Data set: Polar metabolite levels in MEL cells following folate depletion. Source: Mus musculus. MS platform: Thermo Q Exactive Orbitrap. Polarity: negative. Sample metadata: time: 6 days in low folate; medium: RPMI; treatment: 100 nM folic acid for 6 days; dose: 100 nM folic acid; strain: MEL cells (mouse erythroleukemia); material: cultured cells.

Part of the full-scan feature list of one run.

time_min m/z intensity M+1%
6.30 322.051 5.6e4 -
6.30 129.059 5.3e4 -
6.30 429.153 5.2e4 -
6.30 288.930 4.4e4 -
6.30 337.042 4.2e4 -
6.32 373.023 2.2e5 -
6.32 355.053 1.9e5 -
6.32 400.034 9.3e4 -
6.32 154.015 9.2e4 -
6.32 377.055 8.2e4 -
6.32 287.005 7.1e4 -
6.32 275.059 5.1e4 -
6.32 191.108 4.8e4 -
6.32 272.944 4.7e4 -
6.32 250.145 2.6e4 -
6.35 409.044 4.6e5 -
6.35 71.014 4.1e5 -
6.35 369.009 2.9e5 18
6.35 390.050 2.8e5 -
6.35 226.013 2.2e5 15
6.35 281.016 2.0e5 -
6.35 84.009 1.5e5 -
6.35 114.020 1.2e5 -
6.35 389.054 9.7e4 -
6.35 151.002 9.7e4 -
6.35 363.039 9.2e4 -
6.35 503.197 7.2e4 -
6.35 399.042 6.8e4 -
6.35 372.027 6.2e4 -
6.35 343.030 5.7e4 -
6.35 481.066 5.6e4 -
6.35 275.042 5.4e4 -
6.35 164.057 4.7e4 -
6.35 354.962 4.3e4 -
6.35 384.983 4.2e4 -
6.35 245.008 3.9e4 -
6.35 166.976 3.1e4 -
6.37 165.041 4.7e5 -
6.37 321.047 3.3e5 -
6.37 118.015 1.9e5 -
6.37 217.017 1.4e5 -
6.37 127.999 1.2e5 -
6.37 308.987 9.6e4 -
6.37 517.212 9.5e4 -
6.37 124.988 8.3e4 -
6.37 112.004 7.4e4 -
6.37 325.019 7.2e4 -
6.37 313.005 7.0e4 -
6.37 300.018 6.4e4 -
6.37 418.045 4.4e4 -
6.37 131.035 4.3e4 -
6.37 371.976 4.1e4 -
6.37 250.987 3.8e4 -
6.37 157.051 3.5e4 -
6.40 119.035 4.8e5 -
6.40 135.030 4.7e5 -
6.40 214.120 3.8e5 -
6.40 387.019 1.6e5 29
6.40 152.981 1.5e5 -
6.40 73.030 1.3e5 -
6.40 103.004 1.2e5 -
6.40 115.021 1.2e5 -
6.40 86.033 1.1e5 -
6.40 408.061 9.4e4 -
6.40 457.176 8.2e4 -
6.40 381.080 7.2e4 -
6.40 353.038 7.2e4 -
6.40 306.052 7.0e4 -
6.40 179.015 5.9e4 -
6.40 182.989 5.8e4 -
6.40 385.004 4.6e4 -
6.40 270.977 4.6e4 -
6.40 272.966 4.2e4 -
6.40 340.072 4.2e4 -
6.40 176.029 3.9e4 -
6.40 238.982 3.8e4 -
6.40 296.027 3.7e4 -
6.42 401.059 5.0e5 13
6.42 116.983 1.9e5 -
6.42 181.012 1.5e5 -
6.42 281.052 1.2e5 -
6.42 156.054 9.7e4 -
6.42 405.030 8.5e4 -
6.42 367.016 7.9e4 -
6.42 251.018 7.9e4 -
6.42 487.022 7.4e4 -
6.42 386.036 7.1e4 -
6.42 211.023 7.1e4 -
6.42 156.006 6.2e4 -
6.42 280.068 5.0e4 -
6.42 270.947 4.7e4 -
6.42 189.047 4.2e4 -
6.42 322.061 3.1e4 -
6.44 193.024 2.7e5 -
6.44 382.064 2.0e5 -
6.44 385.053 1.4e5 -
6.44 379.017 1.2e5 -
6.44 152.036 7.4e4 -
6.44 208.047 6.1e4 -
6.44 149.034 6.0e4 -
6.44 209.990 5.8e4 -
6.44 128.971 5.3e4 -
6.44 174.017 4.5e4 -
6.44 565.009 4.3e4 -
6.44 255.001 3.9e4 -
6.44 145.051 3.7e4 -
6.47 71.014 4.0e5 -
6.47 307.049 2.8e5 -
6.47 288.054 1.6e5 -
6.47 408.048 1.5e5 -
6.47 250.057 1.4e5 -
6.47 175.014 1.4e5 -
6.47 410.048 8.6e4 -
6.47 153.055 7.1e4 -
6.47 261.043 6.1e4 -
6.47 235.027 4.7e4 -
6.47 155.023 4.6e4 -
6.47 270.987 4.2e4 -
6.47 205.160 4.0e4 -
6.47 88.997 3.9e4 -
6.47 89.053 3.6e4 -
6.49 133.015 1.3e5 -
6.49 228.010 7.3e4 -
6.49 192.040 6.8e4 -
6.49 133.032 5.1e4 -
6.49 469.011 4.9e4 -
6.49 140.072 2.9e4 -
6.49 131.018 2.5e4 -
6.52 255.013 2.5e5 -
6.52 191.029 9.6e4 -
6.52 272.039 7.0e4 -
6.52 251.042 5.4e4 -
6.52 129.068 4.4e4 -
6.52 346.086 4.1e4 -
6.52 306.065 4.1e4 -
6.52 125.036 4.1e4 -
6.52 164.072 3.9e4 -
6.52 179.057 3.7e4 -
6.52 185.119 3.3e4 -
6.54 113.000 5.9e4 -
6.54 86.025 4.7e4 -
6.54 88.012 3.1e4 -
6.54 420.097 2.6e4 -
6.54 96.009 2.4e4 -
6.57 221.013 7.8e4 -
6.57 125.901 7.1e4 -
6.57 192.999 4.6e4 -
6.57 112.041 4.2e4 -
6.57 239.130 3.4e4 -
6.57 233.046 3.0e4 -
6.57 192.104 2.8e4 -
6.59 220.083 1.2e5 -
6.59 156.002 9.4e4 -
6.59 100.041 7.8e4 -
6.59 451.012 5.6e4 -
6.59 137.025 3.9e4 -
6.59 138.988 3.7e4 -
6.59 99.020 2.6e4 -
6.61 129.025 1.3e5 -
6.61 89.028 8.5e4 -
6.61 114.936 7.4e4 -
6.61 280.104 7.0e4 -
6.61 147.035 3.7e4 -
6.61 89.003 3.0e4 -
6.61 89.028 2.9e4 -
6.61 101.013 2.8e4 -
6.61 191.091 2.7e4 -
6.61 135.045 2.7e4 -
6.61 99.045 2.7e4 -
6.61 227.017 2.6e4 -
6.61 139.052 2.4e4 -
6.64 242.079 4.5e4 -
6.64 327.058 3.2e4 -
6.64 145.003 3.2e4 -
6.66 394.100 6.4e4 -
6.66 414.127 5.1e4 -
6.66 155.072 4.6e4 -
6.66 164.978 4.2e4 -
6.66 412.111 3.7e4 -
6.66 351.114 2.8e4 -
6.66 371.976 2.7e4 -
6.66 129.069 2.6e4 -
6.66 166.015 2.6e4 -
6.66 138.056 2.6e4 -
6.69 282.120 7.3e4 -
6.69 156.999 5.7e4 -
6.69 131.035 3.3e4 -
6.71 422.112 4.6e4 -
6.71 185.155 2.6e4 -
6.71 170.997 2.6e4 -
6.71 261.006 2.4e4 -
6.71 245.008 2.4e4 -
6.73 285.095 1.1e5 -
6.73 103.023 2.7e4 -
6.76 258.075 4.0e4 -
6.76 249.150 3.5e4 -
6.78 150.042 1.7e5 -
6.78 154.051 2.4e4 -
6.78 391.053 2.4e4 -
6.81 270.947 3.1e4 -
6.83 135.971 3.3e5 -
6.83 295.006 3.0e4 -
6.86 125.901 7.8e4 -
6.86 191.011 5.2e4 -
6.86 233.019 4.8e4 -
6.86 122.025 3.9e4 -
6.86 820.576 2.4e4 -
6.88 150.042 2.2e5 -
6.88 250.145 2.6e4 -
6.88 118.006 2.5e4 -
6.90 123.902 2.1e5 -
6.90 243.063 8.0e4 -
6.90 129.015 7.0e4 -
6.90 136.992 4.0e4 -
6.90 157.051 3.0e4 -
6.90 254.221 2.7e4 -
6.93 100.986 4.6e5 -
6.93 238.109 2.9e4 -
6.95 199.023 2.6e4 -
6.98 129.015 4.9e4 -
6.98 123.057 3.4e4 -
6.98 158.971 2.8e4 -
7.00 254.005 7.9e4 -
7.00 234.984 7.0e4 -
7.00 293.035 5.6e4 -
7.00 147.067 4.3e4 -
7.00 258.921 3.1e4 -
7.00 143.992 3.0e4 -
7.00 143.035 2.3e4 -
7.04 100.004 4.2e5 -
7.04 117.005 1.3e5 -
7.04 240.970 6.5e4 -
7.04 273.023 3.5e4 -
7.04 143.047 2.6e4 -
7.08 159.015 2.0e5 -
7.08 122.086 1.7e5 -
7.08 204.971 3.2e4 -
7.08 411.128 2.4e4 -
7.08 191.108 2.4e4 -
7.12 217.004 4.6e5 -
7.12 174.993 4.2e5 5
7.12 156.991 1.4e5 -
7.12 217.084 1.1e5 -
7.12 254.027 9.2e4 -
7.12 132.868 7.0e4 -
7.12 234.976 5.1e4 -
7.12 221.025 4.3e4 -
7.12 316.988 3.7e4 -
7.12 185.082 3.2e4 -
7.16 292.032 4.5e5 -
7.16 99.007 4.0e5 -
7.16 132.982 3.7e5 -
7.16 72.993 3.5e5 -
7.16 87.009 3.1e5 -
7.16 125.901 1.1e5 -
7.16 128.030 1.0e5 -
7.16 324.035 6.6e4 -
7.16 134.865 4.9e4 -
7.16 171.030 4.1e4 -
7.16 242.967 3.0e4 -
7.16 281.151 2.9e4 -
7.16 212.835 2.8e4 -
7.16 146.025 2.8e4 -
7.20 279.063 3.0e5 -
7.20 338.074 2.9e5 -
7.20 150.018 2.9e5 -
7.20 187.073 2.5e5 -
7.20 319.079 2.1e5 -
7.20 116.036 1.5e5 -
7.20 213.013 1.3e5 -
7.20 129.033 1.1e5 -
7.20 283.079 1.0e5 -
7.20 176.057 9.6e4 -
7.20 147.947 9.3e4 -
7.20 210.039 8.9e4 -
7.20 114.981 6.4e4 -
7.20 149.945 6.4e4 -
7.20 154.015 6.0e4 -
7.20 280.044 5.5e4 -
7.20 157.051 5.3e4 -
7.20 203.104 4.8e4 -
7.20 227.093 3.7e4 -
7.20 103.957 2.8e4 -
7.20 253.882 2.7e4 -
7.20 254.124 2.4e4 -
7.23 309.074 4.9e5 -
7.23 155.010 4.5e5 -
7.23 203.068 3.4e5 -
7.23 123.902 3.3e5 -
7.23 259.130 2.8e5 -
7.23 347.038 2.4e5 -
7.23 171.067 2.3e5 -
7.23 111.020 2.0e5 -
7.23 207.052 1.6e5 -
7.23 189.041 1.2e5 -
7.23 344.041 1.0e5 -
7.23 175.062 9.6e4 -
7.23 137.036 9.4e4 -
7.23 254.005 8.7e4 -
7.23 176.003 7.2e4 -
7.23 112.999 4.3e4 -
7.23 213.997 4.2e4 -
7.23 173.082 4.2e4 -
7.23 201.077 3.8e4 -
7.27 136.041 2.3e5 -
7.27 146.966 2.2e5 -
7.27 270.102 2.0e5 -
7.27 113.036 1.8e5 -
7.27 192.034 1.5e5 -
7.27 187.025 1.1e5 -
7.27 275.998 1.0e5 -
7.27 242.080 1.0e5 -
7.27 183.987 9.9e4 -
7.27 272.027 9.9e4 -
7.27 219.015 9.7e4 -
7.27 280.068 8.1e4 -
7.27 140.987 7.6e4 -
7.27 263.016 7.3e4 -
7.27 127.898 5.7e4 -
7.27 137.004 5.2e4 -
7.27 233.078 4.3e4 -
7.27 179.057 4.1e4 -
7.27 228.206 3.8e4 -
7.31 101.025 4.6e5 -
7.31 115.060 3.2e5 -
7.31 349.054 2.3e5 -
7.31 96.978 1.5e5 -
7.31 121.082 1.1e5 -
7.31 125.900 1.0e5 -
7.31 129.024 9.5e4 -
7.31 271.042 9.4e4 -
7.31 116.935 6.6e4 -
7.31 356.093 6.0e4 -
7.31 234.984 5.7e4 -
7.31 379.017 5.1e4 -
7.31 130.931 4.9e4 -
7.31 164.978 3.9e4 -
7.31 170.046 3.0e4 -
7.35 187.098 1.4e5 -
7.35 114.937 1.2e5 -
7.35 155.047 7.1e4 -
7.35 112.004 5.9e4 -
7.35 192.041 5.0e4 -
7.35 281.016 4.2e4 -
7.35 245.115 4.2e4 -
7.39 129.014 1.1e5 -
7.39 160.950 1.1e5 -
7.39 240.111 9.3e4 -
7.39 164.058 9.3e4 -
7.39 238.095 9.0e4 -
7.39 290.100 9.0e4 -
7.39 151.002 7.9e4 -
7.39 142.051 7.3e4 -
7.39 367.053 6.0e4 -
7.39 282.253 5.3e4 -
7.39 191.108 5.1e4 -
7.39 122.025 5.1e4 -
7.39 353.037 5.0e4 -
7.39 109.041 4.9e4 -
7.39 107.934 4.8e4 -
7.39 221.083 4.4e4 -
7.39 128.980 4.2e4 -
7.39 238.128 4.2e4 -
7.39 80.012 3.3e4 -
7.39 154.049 3.1e4 -
7.39 277.182 3.1e4 -
7.39 86.025 2.6e4 -
7.42 194.992 3.2e5 -
7.42 373.023 1.6e5 -
7.42 293.998 1.6e5 -
7.42 191.029 1.3e5 -
7.42 269.249 1.3e5 -
7.42 125.900 1.3e5 -
7.42 385.053 1.2e5 -
7.42 129.025 1.2e5 -
7.42 114.060 1.1e5 -
7.42 114.060 1.0e5 -
7.42 72.970 6.4e4 -
7.42 261.006 6.0e4 -
7.42 369.009 6.0e4 -
7.42 113.996 5.6e4 -
7.42 173.027 5.4e4 -
7.42 423.060 5.2e4 -
7.42 192.973 4.9e4 -
7.42 207.013 4.8e4 -
7.42 129.068 4.3e4 -
7.42 114.097 4.3e4 -
7.42 136.034 4.2e4 -
7.42 343.030 4.1e4 -
7.42 372.027 3.8e4 -
7.42 168.955 3.7e4 -
7.42 227.093 3.7e4 -
7.42 216.033 3.4e4 -
7.42 190.950 3.4e4 -
7.42 143.035 3.2e4 -
7.42 185.119 2.7e4 -
7.42 220.179 2.5e4 -
7.42 348.980 2.5e4 -
7.46 391.573 3.2e5 29
7.46 390.037 2.8e5 -
